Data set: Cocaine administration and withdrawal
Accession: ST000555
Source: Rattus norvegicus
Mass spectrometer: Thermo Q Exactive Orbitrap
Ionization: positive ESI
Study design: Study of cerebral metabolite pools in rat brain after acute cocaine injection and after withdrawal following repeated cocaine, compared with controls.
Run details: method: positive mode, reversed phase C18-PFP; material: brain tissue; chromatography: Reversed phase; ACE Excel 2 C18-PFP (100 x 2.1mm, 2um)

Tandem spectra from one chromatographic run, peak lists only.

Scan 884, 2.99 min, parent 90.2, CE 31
#m/z|Height [%]
61.9|100.0
72.1|78.1
60.9|16.8
73.5|5.7
59.6|4.9
57.0|4.0

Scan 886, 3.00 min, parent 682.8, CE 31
#m/z|Height [%]
605.5|100.0
568.5|89.7
235.2|68.9
263.1|60.9
617.3|58.5
611.4|39.4
641.9|35.6
606.3|31.6
612.7|26.6
562.7|25.8

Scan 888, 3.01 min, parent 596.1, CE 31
#m/z|Height [%]
564.4|100.0
563.7|82.9
582.6|56.5
587.0|48.9
535.0|47.8
245.0|30.2
568.6|17.8
217.1|15.4
558.1|14.8
546.2|11.2

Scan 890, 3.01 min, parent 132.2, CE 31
#m/z|Height [%]
86.1|100.0

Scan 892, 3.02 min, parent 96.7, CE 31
#m/z|Height [%]
69.2|100.0
79.1|64.2
55.2|49.6
67.4|8.0
68.0|5.8

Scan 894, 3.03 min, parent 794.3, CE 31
#m/z|Height [%]
782.1|100.0
712.7|70.0
782.9|50.1
749.7|42.8
674.3|31.1
748.4|28.2
563.2|27.3
691.2|26.1
756.5|25.0
675.2|24.7

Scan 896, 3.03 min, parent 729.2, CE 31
#m/z|Height [%]
708.2|100.0
559.3|80.3
675.9|59.0
670.0|41.8
377.2|41.2
596.1|36.8
431.2|25.5
476.2|25.0
670.9|24.9
448.2|20.2

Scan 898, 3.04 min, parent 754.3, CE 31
#m/z|Height [%]
559.4|100.0
704.4|94.7
707.9|46.2
670.1|33.4
741.0|26.1
577.1|20.8
738.9|19.6
630.2|17.6
700.0|17.0
708.9|15.8

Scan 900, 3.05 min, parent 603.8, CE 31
#m/z|Height [%]
559.2|100.0
590.4|47.0
560.0|44.5
577.3|22.7
592.4|22.7
595.9|19.0
531.4|18.3
589.6|17.4
587.8|17.3
588.5|16.8

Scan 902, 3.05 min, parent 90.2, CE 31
#m/z|Height [%]
62.0|100.0
72.1|99.7
61.2|62.3
90.1|12.8
73.2|9.3

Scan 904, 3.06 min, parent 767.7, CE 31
#m/z|Height [%]
755.7|100.0
756.7|84.9
644.7|70.3
752.0|34.4
520.9|30.0
570.5|29.0
699.1|24.6
728.1|24.4
674.3|24.2
736.0|23.6

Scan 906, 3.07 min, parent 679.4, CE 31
#m/z|Height [%]
564.0|100.0
263.0|50.0
600.9|49.4
613.7|47.5
235.1|43.7
668.7|34.4
666.0|24.4
609.3|22.4
606.7|19.1
638.6|16.7

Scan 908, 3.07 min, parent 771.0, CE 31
#m/z|Height [%]
726.6|100.0
693.2|26.9
717.1|26.7
693.9|13.8
724.4|12.0
608.4|9.7
746.1|6.6
699.1|6.2
720.3|5.3
684.0|5.0

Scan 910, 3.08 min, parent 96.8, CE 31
#m/z|Height [%]
69.2|100.0
79.1|91.4
55.0|32.6
68.4|9.0

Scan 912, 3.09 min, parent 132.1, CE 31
#m/z|Height [%]
86.2|100.0

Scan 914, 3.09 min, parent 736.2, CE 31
#m/z|Height [%]
682.9|100.0
568.6|77.6
717.3|74.2
679.4|46.7
377.1|38.9
718.2|26.0
448.2|24.7
605.5|24.7
476.2|23.8
722.9|21.0

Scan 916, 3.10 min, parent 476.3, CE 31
#m/z|Height [%]
459.2|100.0

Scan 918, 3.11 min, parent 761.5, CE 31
#m/z|Height [%]
711.3|100.0
568.7|56.4
748.0|25.6
559.2|23.9
679.3|23.9
717.1|23.6
478.2|14.5
577.3|14.3
717.9|13.3
605.8|12.8

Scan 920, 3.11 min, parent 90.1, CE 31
#m/z|Height [%]
72.1|100.0
62.1|63.1
61.2|51.9

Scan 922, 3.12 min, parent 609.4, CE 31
#m/z|Height [%]
568.7|100.0
595.2|27.8
599.2|27.7
599.9|19.8
577.2|19.6
538.4|18.6
495.6|13.5
532.5|10.9
560.2|10.5
566.2|8.9

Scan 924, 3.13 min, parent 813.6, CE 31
#m/z|Height [%]
726.5|100.0
693.4|38.6
717.1|27.3
791.5|21.4
790.9|21.3
766.3|16.0
778.4|13.7
792.3|10.8
779.5|8.8
767.2|8.6

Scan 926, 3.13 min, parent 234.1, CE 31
#m/z|Height [%]
217.1|100.0

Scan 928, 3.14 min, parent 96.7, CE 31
#m/z|Height [%]
79.1|100.0
69.2|69.0
55.1|42.9
68.1|25.9

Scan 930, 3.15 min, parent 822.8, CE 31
#m/z|Height [%]
785.8|100.0
669.4|67.1
798.4|54.4
781.5|45.4
765.9|39.3
787.7|36.6
484.4|35.5
743.6|35.0
701.8|32.9
316.3|30.5

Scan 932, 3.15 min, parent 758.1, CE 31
#m/z|Height [%]
708.1|100.0
564.0|67.1
559.2|38.5
712.8|32.3
707.1|30.1
675.0|21.8
744.2|20.9
560.3|20.6
606.6|19.5
600.6|18.6

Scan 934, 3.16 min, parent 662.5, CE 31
#m/z|Height [%]
623.4|100.0
650.3|16.9
590.4|13.1
650.9|7.0

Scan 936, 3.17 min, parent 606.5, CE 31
#m/z|Height [%]
564.0|100.0
594.9|55.1
595.9|29.8
591.6|25.4
577.2|24.0
562.7|16.2
559.2|15.9
534.9|14.4
568.6|12.8
532.4|10.5

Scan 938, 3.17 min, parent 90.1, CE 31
#m/z|Height [%]
72.0|100.0
61.8|98.9
60.6|12.0
90.2|6.6

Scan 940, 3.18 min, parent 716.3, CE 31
#m/z|Height [%]
670.0|100.0
570.5|88.0
521.0|66.3
605.9|65.9
651.0|49.3
663.5|47.6
610.2|40.5
702.2|39.2
559.2|29.0
556.4|26.3

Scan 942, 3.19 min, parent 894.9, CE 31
#m/z|Height [%]
838.0|100.0
838.6|86.7
839.3|47.7
813.6|26.9
745.1|25.3
881.7|23.1
877.6|21.7
878.6|21.0
813.0|18.8
789.4|18.8
